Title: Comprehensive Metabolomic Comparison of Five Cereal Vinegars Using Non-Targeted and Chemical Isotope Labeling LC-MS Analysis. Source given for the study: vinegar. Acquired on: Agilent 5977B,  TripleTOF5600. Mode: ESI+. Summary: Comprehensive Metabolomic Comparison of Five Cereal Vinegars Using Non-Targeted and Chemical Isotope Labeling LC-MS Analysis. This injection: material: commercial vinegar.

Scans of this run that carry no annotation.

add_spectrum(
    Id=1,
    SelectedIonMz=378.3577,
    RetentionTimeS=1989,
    ions=[
    (129.018,16),
    (196.130,9),
    (332.290,100)
]
)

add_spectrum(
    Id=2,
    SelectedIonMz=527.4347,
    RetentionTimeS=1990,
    ions=[
    (89.055,4),
    (89.061,31),
    (90.064,8),
    (133.088,39),
    (134.084,3),
    (134.090,12),
    (177.114,11),
    (178.116,13),
    (283.186,5),
    (284.186,5),
    (327.183,21),
    (327.206,60),
    (328.206,100),
    (510.385,3),
    (510.416,19)
]
)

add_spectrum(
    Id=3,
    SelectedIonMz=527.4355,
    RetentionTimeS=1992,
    ions=[
    (89.059,56),
    (133.086,57),
    (134.086,18),
    (177.110,28),
    (178.105,6),
    (221.132,6),
    (222.134,6),
    (239.155,6),
    (283.188,7),
    (327.204,100),
    (328.190,30),
    (328.211,77),
    (395.330,8),
    (510.386,24),
    (510.403,28),
    (510.424,9)
]
)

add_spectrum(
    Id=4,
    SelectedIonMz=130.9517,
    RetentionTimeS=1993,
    ions=[
    (50.016,14),
    (50.021,10),
    (51.025,37),
    (55.057,23),
    (55.937,6),
    (56.053,43),
    (57.074,6),
    (57.937,11),
    (61.927,8),
    (71.927,13),
    (72.940,24),
    (77.040,100),
    (78.043,26),
    (84.043,99),
    (85.057,7),
    (103.052,44),
    (104.053,20),
    (128.051,39)
]
)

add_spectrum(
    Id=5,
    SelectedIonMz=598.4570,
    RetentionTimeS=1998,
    ions=[
    (89.065,4),
    (255.231,100),
    (387.313,15),
    (581.406,9),
    (581.416,5),
    (581.436,18),
    (598.457,46)
]
)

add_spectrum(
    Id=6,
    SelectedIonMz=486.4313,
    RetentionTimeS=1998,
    ions=[
    (72.079,100),
    (72.085,14),
    (135.123,19),
    (137.130,19),
    (193.191,68),
    (426.400,34),
    (426.420,34),
    (486.436,72)
]
)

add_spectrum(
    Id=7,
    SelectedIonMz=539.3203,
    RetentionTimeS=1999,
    ions=[
    (73.044,15),
    (75.047,5),
    (148.068,22),
    (207.029,13),
    (209.034,17),
    (223.072,9),
    (281.055,100),
    (281.063,30),
    (282.036,20),
    (282.052,77),
    (283.037,20),
    (283.054,60),
    (284.050,47),
    (284.057,20),
    (328.954,97),
    (367.158,34),
    (367.175,23),
    (383.164,35),
    (417.020,24),
    (418.021,98),
    (522.154,27)
]
)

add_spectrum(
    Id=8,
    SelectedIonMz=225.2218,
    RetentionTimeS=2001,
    ions=[
    (80.049,5),
    (96.936,18),
    (120.994,14),
    (140.052,15),
    (151.056,4),
    (153.071,15),
    (162.950,33),
    (162.988,16),
    (166.981,12),
    (192.995,100),
    (195.095,9),
    (209.026,38),
    (209.037,44)
]
)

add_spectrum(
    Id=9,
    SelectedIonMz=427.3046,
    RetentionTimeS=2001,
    ions=[
    (101.058,7),
    (427.306,100)
]
)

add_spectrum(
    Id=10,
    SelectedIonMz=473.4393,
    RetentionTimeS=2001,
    ions=[
    (227.195,61),
    (228.198,6),
    (473.446,100)
]
)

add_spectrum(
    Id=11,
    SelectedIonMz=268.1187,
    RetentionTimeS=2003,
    ions=[
    (59.049,60),
    (73.033,100),
    (83.931,18),
    (84.088,27),
    (99.048,29),
    (106.039,10),
    (132.079,34),
    (133.062,45),
    (136.057,23),
    (154.961,55),
    (207.103,14)
]
)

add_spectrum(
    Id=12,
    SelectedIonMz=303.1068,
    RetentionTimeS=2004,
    ions=[
    (80.059,37),
    (91.056,40),
    (99.046,21),
    (148.107,51),
    (214.058,31),
    (218.084,15),
    (260.004,51),
    (284.299,18),
    (285.291,35),
    (303.111,100)
]
)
